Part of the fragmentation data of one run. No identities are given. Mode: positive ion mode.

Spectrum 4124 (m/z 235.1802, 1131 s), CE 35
	86.0318 / 100
	87.1548 / 6

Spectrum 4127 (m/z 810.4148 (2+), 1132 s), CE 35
	665.8242 / 15
	666.5589 / 11
	680.0309 / 89
	722.5983 / 21
	728.0775 / 8
	736.3742 / 100
	737.0237 / 77
	788.0549 / 29
	793.0911 / 9
	1065.4478 / 12
	1164.4309 / 31
	1165.4974 / 16
	1221.4622 / 15
	1222.4965 / 9

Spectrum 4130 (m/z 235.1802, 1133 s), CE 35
	86.0419 / 100
	87.0542 / 6

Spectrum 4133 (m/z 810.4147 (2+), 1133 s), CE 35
	666.0522 / 14
	680.0746 / 50
	680.9341 / 7
	722.3705 / 7
	723.1523 / 8
	736.5259 / 100
	737.4896 / 17
	788.0516 / 12
	793.6440 / 6
	1065.3738 / 8
	1066.3704 / 4
	1164.4519 / 19
	1165.4690 / 12
	1221.5123 / 9

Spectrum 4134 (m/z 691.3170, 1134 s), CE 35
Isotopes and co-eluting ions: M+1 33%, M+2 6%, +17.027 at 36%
	283.3124 / 8
	347.2616 / 8
	365.1254 / 24
	382.9973 / 7
	527.1265 / 6
	529.2816 / 5
	545.0173 / 100
	548.9429 / 5
	600.8270 / 8
	629.1597 / 5
	636.4936 / 7
	643.6207 / 6
	657.7424 / 6
	672.7310 / 17

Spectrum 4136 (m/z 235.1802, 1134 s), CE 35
	86.0023 / 100
	87.1309 / 5

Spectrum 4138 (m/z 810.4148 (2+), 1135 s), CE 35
	665.8068 / 15
	666.5535 / 15
	679.8153 / 52
	680.4748 / 46
	722.5673 / 23
	736.2947 / 100
	737.0065 / 90
	787.7952 / 17
	788.5786 / 18
	793.6816 / 15
	1065.4319 / 14
	1164.4453 / 32
	1165.5217 / 21
	1221.5278 / 15

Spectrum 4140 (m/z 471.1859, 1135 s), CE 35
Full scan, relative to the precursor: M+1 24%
	149.1347 / 19
	179.0855 / 36
	205.0567 / 23
	223.1230 / 86
	237.0506 / 15
	259.1171 / 15
	297.0067 / 24
	308.3192 / 23
	309.1512 / 28
	341.8575 / 100
	396.1854 / 10
	453.1458 / 82
	461.5495 / 28
	462.3615 / 39

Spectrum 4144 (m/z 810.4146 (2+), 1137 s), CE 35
	666.2738 / 19
	679.8448 / 51
	680.5810 / 39
	722.6359 / 22
	736.3515 / 100
	737.0159 / 69
	788.0740 / 27
	793.4667 / 11
	994.3932 / 7
	1065.4304 / 12
	1066.7207 / 8
	1164.5283 / 32
	1165.5165 / 14
	1221.5128 / 14

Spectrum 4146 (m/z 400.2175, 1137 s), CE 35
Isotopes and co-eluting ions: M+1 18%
	133.0031 / 4
	144.9720 / 9
	241.0440 / 7
	251.0404 / 26
	258.2465 / 6
	259.0146 / 35
	294.9464 / 100
	355.0079 / 6
	381.8994 / 13
	382.7838 / 26

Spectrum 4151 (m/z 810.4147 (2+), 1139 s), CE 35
	666.0742 / 21
	680.0506 / 81
	680.9590 / 12
	722.6467 / 18
	736.3654 / 100
	737.0311 / 76
	788.0477 / 23
	793.1167 / 12
	793.9907 / 7
	1065.4175 / 12
	1164.5089 / 29
	1165.4607 / 18
	1221.4639 / 12
	1222.5328 / 10

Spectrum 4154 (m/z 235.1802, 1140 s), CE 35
	86.0359 / 100
	87.0523 / 5

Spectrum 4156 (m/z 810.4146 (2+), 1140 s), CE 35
	666.0422 / 13
	679.7868 / 29
	680.5456 / 30
	722.3510 / 9
	723.1343 / 8
	736.5465 / 100
	737.5197 / 11
	787.9338 / 14
	793.7197 / 8
	1065.4093 / 8
	1164.4058 / 17
	1165.5315 / 11
	1221.4895 / 7
	1222.5095 / 6

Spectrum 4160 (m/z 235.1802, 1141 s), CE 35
	86.0116 / 100
	87.1305 / 6

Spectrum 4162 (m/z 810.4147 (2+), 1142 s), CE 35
	666.0836 / 15
	679.8174 / 33
	680.4583 / 32
	722.6367 / 13
	736.6331 / 100
	737.4665 / 11
	787.7913 / 10
	788.5535 / 10
	793.1696 / 9
	1065.3580 / 8
	1164.4757 / 20
	1165.4878 / 12
	1221.4041 / 9
	1222.5344 / 7

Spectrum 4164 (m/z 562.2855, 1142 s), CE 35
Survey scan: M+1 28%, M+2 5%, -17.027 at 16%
	318.8770 / 29
	329.1582 / 27
	347.0765 / 25
	365.1731 / 100
	382.0939 / 15
	382.8640 / 76
	400.0078 / 8
	465.4824 / 12
	474.6957 / 48
	475.4932 / 27
	543.9728 / 14
	544.8981 / 6
	549.8790 / 6
	550.5070 / 11

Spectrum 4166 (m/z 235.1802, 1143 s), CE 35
	86.0517 / 100
	87.1117 / 5

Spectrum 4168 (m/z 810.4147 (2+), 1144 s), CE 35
	666.0970 / 21
	679.9954 / 89
	680.9405 / 12
	722.4017 / 12
	723.0466 / 10
	736.3255 / 100
	737.0659 / 76
	788.0908 / 26
	793.1674 / 11
	994.3160 / 9
	1065.4113 / 14
	1164.4561 / 32
	1165.4983 / 17
	1221.5673 / 14

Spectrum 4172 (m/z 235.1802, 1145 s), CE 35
	86.0383 / 100
	87.1379 / 5

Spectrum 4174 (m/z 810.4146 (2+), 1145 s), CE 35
	665.8862 / 10
	680.0170 / 53
	680.9855 / 9
	722.4114 / 9
	723.1451 / 6
	727.6669 / 6
	736.5334 / 100
	737.4506 / 14
	788.0939 / 15
	793.6634 / 5
	1065.4374 / 7
	1164.4624 / 20
	1165.5040 / 10
	1221.4325 / 7

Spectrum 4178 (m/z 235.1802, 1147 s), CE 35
	86.0316 / 100
	87.0456 / 6

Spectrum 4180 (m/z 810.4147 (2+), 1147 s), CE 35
	666.0931 / 12
	679.8499 / 28
	680.5436 / 22
	722.5499 / 12
	727.6939 / 4
	736.6750 / 100
	787.7963 / 9
	788.5359 / 9
	793.1966 / 7
	1065.4196 / 8
	1164.4978 / 17
	1165.5393 / 10
	1221.4648 / 7
	1222.4675 / 4

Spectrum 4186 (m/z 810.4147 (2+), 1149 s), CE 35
	665.9175 / 18
	666.7004 / 9
	679.9879 / 89
	681.0068 / 15
	722.3557 / 11
	723.1818 / 13
	736.2850 / 100
	737.0478 / 87
	788.0739 / 29
	792.9979 / 10
	1065.4458 / 13
	1164.4546 / 35
	1165.4930 / 17
	1221.5328 / 16

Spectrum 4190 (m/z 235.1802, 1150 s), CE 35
	86.0329 / 100
	87.0472 / 6

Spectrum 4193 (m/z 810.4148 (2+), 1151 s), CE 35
	665.8309 / 13
	666.5657 / 10
	679.8547 / 52
	680.6030 / 35
	722.6426 / 20
	736.3670 / 100
	737.0513 / 67
	788.1883 / 25
	793.2013 / 10
	1065.4674 / 11
	1164.4758 / 30
	1165.5803 / 19
	1221.5356 / 12
	1222.5195 / 7

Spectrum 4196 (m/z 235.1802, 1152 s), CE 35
	86.0420 / 100
	87.0989 / 5

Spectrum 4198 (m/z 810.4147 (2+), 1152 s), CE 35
	665.8117 / 9
	666.5828 / 7
	680.0078 / 55
	681.0529 / 9
	722.6269 / 14
	736.5568 / 100
	737.4515 / 16
	787.8265 / 9
	788.5173 / 10
	793.8028 / 8
	1065.4351 / 9
	1164.4766 / 19
	1165.4856 / 13
	1221.4995 / 8

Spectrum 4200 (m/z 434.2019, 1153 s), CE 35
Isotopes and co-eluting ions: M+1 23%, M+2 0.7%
	107.1484 / 9
	191.1358 / 8
	209.1211 / 25
	227.1538 / 50
	265.8492 / 10
	266.8461 / 22
	268.0783 / 100
	268.7891 / 68
	271.2420 / 6
	272.0684 / 7
	303.1885 / 23
	371.0372 / 17
	415.2676 / 11
	416.0849 / 35

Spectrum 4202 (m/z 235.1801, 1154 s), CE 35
	86.0289 / 100
	87.0721 / 5

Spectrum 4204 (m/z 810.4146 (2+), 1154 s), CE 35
	665.8553 / 9
	666.5610 / 7
	679.9942 / 56
	680.9316 / 9
	722.5667 / 13
	727.6488 / 5
	736.5506 / 100
	737.4531 / 15
	788.1118 / 17
	793.1393 / 9
	1065.4126 / 9
	1164.4963 / 18
	1165.4939 / 12
	1221.5516 / 10

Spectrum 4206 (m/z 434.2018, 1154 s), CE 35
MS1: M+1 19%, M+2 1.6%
	107.0780 / 23
	191.1501 / 8
	209.1175 / 25
	227.1244 / 40
	267.0077 / 52
	267.8561 / 100
	271.3328 / 15
	303.2263 / 19
	308.9034 / 18
	371.1235 / 27
	414.6917 / 18
	415.6868 / 45
	416.4122 / 22
	417.2659 / 10

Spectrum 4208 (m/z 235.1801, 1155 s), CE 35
	86.0448 / 100
	87.0285 / 6

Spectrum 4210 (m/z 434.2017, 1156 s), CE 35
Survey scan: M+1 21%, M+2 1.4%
	107.0071 / 70
	227.1166 / 19
	264.9474 / 16
	265.8986 / 29
	266.8574 / 100
	271.0648 / 27
	272.9944 / 23
	285.7040 / 23
	303.1683 / 73
	308.0400 / 22
	308.9489 / 34
	390.0298 / 65
	416.1813 / 63
	416.8923 / 18

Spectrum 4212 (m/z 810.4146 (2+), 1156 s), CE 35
	665.9722 / 16
	679.9343 / 50
	722.5403 / 15
	727.6495 / 5
	736.4813 / 100
	787.9892 / 20
	793.1567 / 11
	801.6395 / 6
	994.3320 / 5
	1065.4570 / 9
	1164.4254 / 28
	1165.6141 / 6
	1221.4393 / 10
	1222.5157 / 4

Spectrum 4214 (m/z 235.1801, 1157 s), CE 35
	86.0533 / 100
	87.0563 / 6

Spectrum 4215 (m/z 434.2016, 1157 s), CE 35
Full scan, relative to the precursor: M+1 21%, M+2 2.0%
	107.0918 / 38
	252.7981 / 32
	253.7213 / 100
	266.0520 / 28
	266.9009 / 74
	272.2396 / 20
	272.9432 / 22
	285.8902 / 18
	303.1324 / 36
	308.2244 / 22
	308.9816 / 36
	389.9757 / 73
	415.4086 / 21
	416.4902 / 37

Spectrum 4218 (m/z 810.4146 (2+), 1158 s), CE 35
	666.0054 / 16
	679.9824 / 53
	722.4979 / 13
	727.6866 / 5
	736.4495 / 100
	788.0169 / 21
	793.2369 / 8
	801.9241 / 5
	994.4257 / 5
	1065.4399 / 9
	1164.4429 / 24
	1165.5472 / 7
	1221.5173 / 11
	1222.5835 / 3

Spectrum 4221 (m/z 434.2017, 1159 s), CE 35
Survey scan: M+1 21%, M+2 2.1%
	107.0193 / 37
	249.1302 / 16
	252.7651 / 21
	253.8064 / 100
	267.0977 / 63
	271.1643 / 13
	273.0495 / 18
	285.9090 / 20
	308.1604 / 16
	308.9421 / 32
	390.0451 / 43
	414.5060 / 9
	415.4297 / 14
	416.2744 / 27

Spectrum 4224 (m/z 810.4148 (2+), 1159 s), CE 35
	666.0083 / 13
	679.7595 / 40
	680.4467 / 13
	722.5475 / 14
	728.0811 / 4
	736.4412 / 100
	787.9258 / 19
	793.5429 / 7
	801.6809 / 6
	994.3545 / 4
	1065.4250 / 11
	1164.5321 / 21
	1165.4851 / 6
	1221.4352 / 12

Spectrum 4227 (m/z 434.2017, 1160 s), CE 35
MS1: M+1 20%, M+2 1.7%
	107.0415 / 37
	209.2454 / 14
	249.1182 / 17
	265.8503 / 41
	267.1147 / 100
	271.0954 / 20
	272.8867 / 23
	285.1827 / 16
	308.1517 / 24
	308.9583 / 59
	387.1857 / 14
	390.0409 / 72
	416.0805 / 62
	417.0406 / 33

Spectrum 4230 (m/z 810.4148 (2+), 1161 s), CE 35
	666.0074 / 15
	679.9102 / 52
	722.5146 / 14
	727.9721 / 4
	736.4811 / 100
	787.9724 / 18
	793.4504 / 6
	801.5944 / 6
	994.3530 / 6
	1065.4065 / 11
	1164.4712 / 25
	1165.4833 / 6
	1221.4475 / 12

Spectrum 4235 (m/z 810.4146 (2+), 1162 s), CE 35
	666.0641 / 15
	679.8455 / 39
	680.5759 / 23
	722.3776 / 7
	723.1479 / 7
	736.5609 / 100
	737.4572 / 12
	787.8162 / 8
	788.5292 / 9
	793.1111 / 6
	1065.3967 / 9
	1164.4852 / 20
	1165.4788 / 11
	1221.4194 / 9

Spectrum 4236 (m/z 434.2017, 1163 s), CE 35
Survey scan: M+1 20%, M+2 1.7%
	107.0998 / 21
	173.1432 / 21
	175.0901 / 45
	191.1103 / 28
	209.1269 / 100
	227.0857 / 37
	254.0218 / 78
	266.8680 / 40
	267.7706 / 86
	271.1830 / 27
	309.0606 / 26
	371.0969 / 44
	415.2401 / 34
	416.1497 / 56

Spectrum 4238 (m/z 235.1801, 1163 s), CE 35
	86.0576 / 100
	87.0490 / 5

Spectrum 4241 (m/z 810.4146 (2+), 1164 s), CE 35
	665.8162 / 7
	666.4761 / 8
	679.8072 / 34
	680.4750 / 29
	722.6447 / 13
	736.5703 / 100
	737.5223 / 11
	788.0560 / 17
	793.1439 / 8
	1065.3831 / 9
	1164.4478 / 21
	1165.4298 / 10
	1221.4745 / 9
	1222.4622 / 6

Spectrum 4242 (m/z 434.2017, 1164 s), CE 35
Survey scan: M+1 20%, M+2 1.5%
	133.0071 / 12
	147.1903 / 10
	175.2220 / 38
	190.9823 / 14
	209.1254 / 100
	226.9961 / 48
	254.3066 / 50
	272.1679 / 14
	371.2528 / 43
	373.2901 / 13
	388.2741 / 14
	389.0934 / 10
	415.0262 / 14
	416.1692 / 51

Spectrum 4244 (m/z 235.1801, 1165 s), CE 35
	86.0128 / 100
	87.0281 / 5

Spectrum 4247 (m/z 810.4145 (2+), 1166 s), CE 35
	666.0438 / 13
	679.8644 / 35
	680.5580 / 26
	722.3640 / 8
	723.0601 / 7
	736.5585 / 100
	737.4254 / 14
	787.7668 / 9
	788.4205 / 11
	793.6392 / 7
	1065.5116 / 9
	1164.4395 / 21
	1165.5472 / 12
	1221.4746 / 8

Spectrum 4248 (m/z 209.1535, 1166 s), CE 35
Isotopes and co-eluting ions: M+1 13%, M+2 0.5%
	83.0702 / 7
	109.0900 / 6
	123.1026 / 4
	133.1775 / 4
	149.1708 / 3
	151.1107 / 76
	167.0874 / 100
	173.0943 / 4
	191.1545 / 5

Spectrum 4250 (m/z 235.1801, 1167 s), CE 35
	86.0335 / 100
	87.1251 / 5

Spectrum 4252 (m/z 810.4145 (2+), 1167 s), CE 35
	666.2146 / 15
	680.0131 / 57
	681.0056 / 8
	722.6414 / 14
	727.6839 / 5
	736.5663 / 100
	737.4396 / 16
	787.7960 / 9
	788.5616 / 11
	1065.4343 / 10
	1164.4377 / 21
	1165.5497 / 13
	1221.5304 / 10
	1222.5101 / 5

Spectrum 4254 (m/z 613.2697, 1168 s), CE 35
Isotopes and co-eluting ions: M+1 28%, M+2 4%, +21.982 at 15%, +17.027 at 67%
	398.2413 / 33
	399.2215 / 78
	401.2023 / 19
	449.1371 / 27
	450.2538 / 33
	451.2107 / 100
	452.3984 / 44
	456.3984 / 23
	566.6670 / 62
	580.4019 / 21
	581.3273 / 24
	591.0771 / 20
	595.0094 / 47
	595.8013 / 63

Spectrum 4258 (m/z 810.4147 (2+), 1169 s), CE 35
	666.1115 / 24
	679.8793 / 55
	680.5936 / 43
	722.5754 / 22
	728.0522 / 8
	736.3793 / 100
	737.0560 / 85
	788.0819 / 23
	793.2508 / 12
	1065.4121 / 17
	1164.4574 / 35
	1165.5034 / 21
	1221.5422 / 14
	1222.4883 / 9

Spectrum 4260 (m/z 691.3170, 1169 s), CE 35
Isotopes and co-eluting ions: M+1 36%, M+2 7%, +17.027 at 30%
	285.0267 / 4
	303.3359 / 7
	306.8887 / 6
	331.1542 / 5
	349.0947 / 16
	367.1823 / 20
	553.2627 / 3
	559.1127 / 4
	571.3195 / 4
	619.1097 / 9
	637.2184 / 23
	654.9467 / 75
	672.4245 / 22
	673.0893 / 100

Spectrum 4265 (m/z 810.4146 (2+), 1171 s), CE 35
	665.8687 / 14
	666.5085 / 11
	679.7949 / 56
	680.6142 / 35
	722.3779 / 12
	723.0572 / 10
	736.3359 / 100
	737.0659 / 74
	788.0590 / 28
	793.1139 / 11
	1065.4689 / 13
	1164.4899 / 34
	1165.5416 / 16
	1221.5259 / 13

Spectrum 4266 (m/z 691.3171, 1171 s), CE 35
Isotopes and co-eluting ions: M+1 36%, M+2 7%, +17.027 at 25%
	303.1744 / 13
	306.7006 / 6
	349.1604 / 9
	367.0847 / 14
	493.0142 / 8
	528.1453 / 6
	552.9865 / 8
	619.2463 / 5
	636.5154 / 8
	637.2096 / 12
	654.2057 / 6
	655.0985 / 64
	669.4090 / 7
	672.9312 / 100

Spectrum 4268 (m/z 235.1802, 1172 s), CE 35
	86.0615 / 100
	87.1287 / 5

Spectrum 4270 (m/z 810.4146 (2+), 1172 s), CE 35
	666.0792 / 20
	679.7718 / 45
	680.5126 / 39
	722.3589 / 13
	723.1072 / 12
	736.3846 / 100
	737.0336 / 71
	787.7751 / 13
	788.5178 / 16
	793.1275 / 10
	1065.4380 / 14
	1164.4913 / 29
	1165.4656 / 16
	1221.5325 / 13

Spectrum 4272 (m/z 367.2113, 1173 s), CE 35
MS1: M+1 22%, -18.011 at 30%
	273.1621 / 5
	285.1161 / 18
	303.1500 / 85
	313.1843 / 4
	331.0313 / 15
	349.2096 / 100

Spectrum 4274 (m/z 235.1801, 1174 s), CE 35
	85.9897 / 100
	87.1332 / 5

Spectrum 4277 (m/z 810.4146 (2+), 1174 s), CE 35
	666.0649 / 16
	679.7880 / 32
	680.4013 / 24
	681.1202 / 8
	722.5656 / 13
	735.9799 / 8
	736.5855 / 100
	737.4693 / 14
	787.9936 / 16
	793.6302 / 6
	1065.3962 / 9
	1164.4955 / 21
	1165.4573 / 11
	1221.6195 / 9

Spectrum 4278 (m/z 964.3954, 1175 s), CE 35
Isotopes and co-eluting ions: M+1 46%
	491.4000 / 3
	509.2209 / 9
	527.3435 / 7
	656.3362 / 11
	671.3859 / 10
	689.1997 / 19
	818.1407 / 100
	835.2335 / 12
	910.3394 / 8

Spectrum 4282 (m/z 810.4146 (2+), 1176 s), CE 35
	665.8290 / 12
	666.5268 / 15
	679.8548 / 54
	680.5366 / 47
	722.9736 / 13
	727.6962 / 11
	736.2565 / 100
	737.0298 / 94
	788.0455 / 25
	793.5901 / 10
	1065.3912 / 14
	1164.4871 / 33
	1165.5469 / 19
	1221.5098 / 17

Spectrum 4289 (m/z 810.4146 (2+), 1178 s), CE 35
	666.0893 / 21
	679.8258 / 48
	680.5239 / 44
	722.4290 / 12
	723.1432 / 10
	736.3864 / 100
	737.0419 / 69
	788.0447 / 27
	793.1711 / 12
	1065.4027 / 14
	1066.4492 / 8
	1164.4932 / 32
	1165.5454 / 17
	1221.4985 / 13

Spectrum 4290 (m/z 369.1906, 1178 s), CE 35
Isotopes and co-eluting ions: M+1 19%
	133.1738 / 4
	189.0870 / 17
	191.1797 / 29
	194.9944 / 8
	207.1444 / 58
	213.1608 / 6
	237.0808 / 100
	243.2362 / 14
	251.2761 / 9
	279.2421 / 5
	315.2094 / 6
	333.1000 / 4
	351.0065 / 25
	352.2373 / 5

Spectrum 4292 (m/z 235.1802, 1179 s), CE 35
	86.0373 / 100
	87.0527 / 5

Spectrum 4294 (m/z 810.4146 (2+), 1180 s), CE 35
	666.0737 / 14
	680.0325 / 56
	681.0096 / 7
	722.3662 / 8
	723.0670 / 7
	736.4978 / 100
	737.4405 / 15
	788.0959 / 19
	793.3769 / 7
	994.3981 / 5
	1065.4171 / 9
	1164.4542 / 19
	1165.4948 / 12
	1221.5149 / 9

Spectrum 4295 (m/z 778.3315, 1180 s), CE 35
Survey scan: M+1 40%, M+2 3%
	331.0862 / 5
	452.1190 / 13
	470.1896 / 44
	598.1413 / 4
	614.2496 / 10
	616.3011 / 4
	632.0809 / 100
	724.1929 / 5
	742.2848 / 4
	760.1038 / 18

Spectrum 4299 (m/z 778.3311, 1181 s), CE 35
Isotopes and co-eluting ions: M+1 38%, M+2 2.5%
	331.1399 / 4
	452.1749 / 8
	470.1285 / 43
	471.2766 / 8
	614.2357 / 10
	632.0388 / 100
	633.1248 / 19
	724.2878 / 4
	741.9365 / 5
	760.2115 / 14
	761.3156 / 3

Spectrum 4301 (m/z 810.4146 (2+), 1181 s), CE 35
	665.8434 / 13
	679.9068 / 55
	722.5540 / 17
	727.6411 / 5
	736.4787 / 100
	787.9529 / 21
	793.4235 / 7
	801.7108 / 7
	994.4317 / 6
	1065.3828 / 11
	1164.4865 / 27
	1165.4603 / 6
	1221.5214 / 12
	1222.6953 / 3

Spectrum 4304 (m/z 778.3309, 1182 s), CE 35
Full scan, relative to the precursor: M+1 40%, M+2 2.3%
	331.0673 / 4
	452.1630 / 10
	470.1303 / 40
	471.2407 / 7
	614.1487 / 9
	616.2704 / 3
	632.0960 / 100
	633.1663 / 15
	724.1832 / 4
	742.0736 / 4
	760.1229 / 12

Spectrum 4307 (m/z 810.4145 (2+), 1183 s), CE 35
	666.0118 / 14
	679.9290 / 57
	722.5312 / 16
	727.6514 / 5
	736.4487 / 100
	787.8482 / 17
	788.5400 / 4
	793.1603 / 9
	801.5704 / 7
	994.3654 / 6
	1065.4385 / 11
	1164.4338 / 26
	1165.4557 / 8
	1221.4965 / 13

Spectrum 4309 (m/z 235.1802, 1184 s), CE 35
	86.0589 / 100
	87.0407 / 5

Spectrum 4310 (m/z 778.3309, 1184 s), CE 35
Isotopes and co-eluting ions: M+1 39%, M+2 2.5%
	331.2209 / 4
	452.1399 / 10
	470.1766 / 43
	471.1954 / 6
	614.1608 / 8
	616.2148 / 3
	632.1137 / 100
	633.2568 / 14
	724.1965 / 5
	741.9572 / 4
	760.0967 / 12
	761.2377 / 5

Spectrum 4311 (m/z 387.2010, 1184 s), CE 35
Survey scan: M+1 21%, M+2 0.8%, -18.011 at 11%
	149.1031 / 7
	161.1044 / 3
	189.2086 / 9
	207.0303 / 100
	224.8247 / 37
	368.6727 / 29

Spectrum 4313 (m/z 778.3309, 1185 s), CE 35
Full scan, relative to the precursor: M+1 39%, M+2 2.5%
	332.1447 / 4
	452.3011 / 6
	453.1766 / 8
	470.2770 / 28
	471.2032 / 36
	599.1227 / 5
	614.2142 / 4
	615.1508 / 17
	617.3270 / 5
	632.3017 / 35
	633.1740 / 100
	725.1516 / 11
	743.0357 / 8
	761.1172 / 32

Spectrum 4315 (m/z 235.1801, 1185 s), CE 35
	86.0378 / 100
	87.1223 / 6

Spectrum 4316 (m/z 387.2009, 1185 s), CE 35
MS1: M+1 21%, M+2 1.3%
	149.1413 / 6
	161.1105 / 3
	189.1462 / 8
	207.0562 / 100
	224.8241 / 34
	368.7377 / 26

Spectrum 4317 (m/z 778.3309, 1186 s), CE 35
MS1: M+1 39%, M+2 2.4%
	331.2032 / 3
	452.2064 / 10
	470.1468 / 41
	471.1240 / 7
	614.2003 / 8
	632.0767 / 100
	633.1276 / 18
	724.2479 / 4
	741.9744 / 4
	760.1330 / 12
	761.2603 / 4

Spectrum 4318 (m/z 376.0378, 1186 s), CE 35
	307.8984 / 100
	308.9835 / 8

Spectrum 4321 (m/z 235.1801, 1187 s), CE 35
	86.0620 / 100
	86.9906 / 6

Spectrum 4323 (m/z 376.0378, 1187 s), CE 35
	307.9202 / 100
	308.9771 / 5

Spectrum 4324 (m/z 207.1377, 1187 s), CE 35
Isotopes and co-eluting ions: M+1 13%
	119.1455 / 4
	123.0732 / 4
	137.1407 / 8
	147.1614 / 11
	149.0892 / 49
	151.1315 / 7
	161.1607 / 19
	163.1075 / 3
	165.0949 / 18
	171.1402 / 6
	179.0936 / 5
	189.1006 / 100

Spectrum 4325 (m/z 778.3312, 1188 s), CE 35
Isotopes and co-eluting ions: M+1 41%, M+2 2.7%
	331.1609 / 5
	452.2198 / 11
	470.2188 / 46
	614.1804 / 11
	616.2313 / 4
	632.1218 / 100
	724.1078 / 4
	742.2205 / 7
	760.0557 / 22

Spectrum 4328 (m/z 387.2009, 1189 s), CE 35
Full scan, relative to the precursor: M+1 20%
	149.1815 / 6
	161.1288 / 4
	189.1266 / 8
	207.0735 / 100
	224.8202 / 37
	368.7018 / 28

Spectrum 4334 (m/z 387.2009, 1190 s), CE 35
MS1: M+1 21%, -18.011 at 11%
	149.0831 / 7
	161.2020 / 4
	189.1501 / 9
	207.0314 / 100
	225.0082 / 29

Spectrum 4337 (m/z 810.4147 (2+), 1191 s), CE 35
	665.9937 / 13
	679.9481 / 46
	722.4996 / 13
	727.6848 / 5
	736.4683 / 100
	788.0147 / 17
	793.0230 / 5
	801.6223 / 5
	994.3547 / 5
	1065.3590 / 8
	1164.4280 / 22
	1165.5417 / 6
	1221.5626 / 10
	1222.6545 / 4

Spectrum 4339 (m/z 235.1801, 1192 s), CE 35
	86.0562 / 100
	87.0725 / 6

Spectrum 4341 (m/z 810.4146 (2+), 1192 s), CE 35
	666.0663 / 12
	680.0137 / 56
	680.9049 / 7
	722.3715 / 8
	723.0718 / 6
	736.5688 / 100
	737.5110 / 11
	787.8098 / 9
	788.6225 / 11
	793.2601 / 7
	1065.4758 / 9
	1164.4436 / 22
	1165.5205 / 11
	1221.4792 / 9

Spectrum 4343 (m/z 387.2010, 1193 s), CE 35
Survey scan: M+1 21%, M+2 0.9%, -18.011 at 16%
	149.1490 / 8
	161.1779 / 4
	163.0968 / 4
	189.2437 / 12
	207.0322 / 100
	225.0975 / 22
	368.7679 / 41

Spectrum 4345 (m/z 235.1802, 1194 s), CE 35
	86.0149 / 100
	87.0533 / 6

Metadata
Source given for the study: Cucurbita maxima
Instrument: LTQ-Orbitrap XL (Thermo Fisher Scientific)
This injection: isolate: KDRI2022_SE67_CM0001; organism: Cucurbita maxima; treatment: raw
Data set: LC-MS analysis of boiled squash
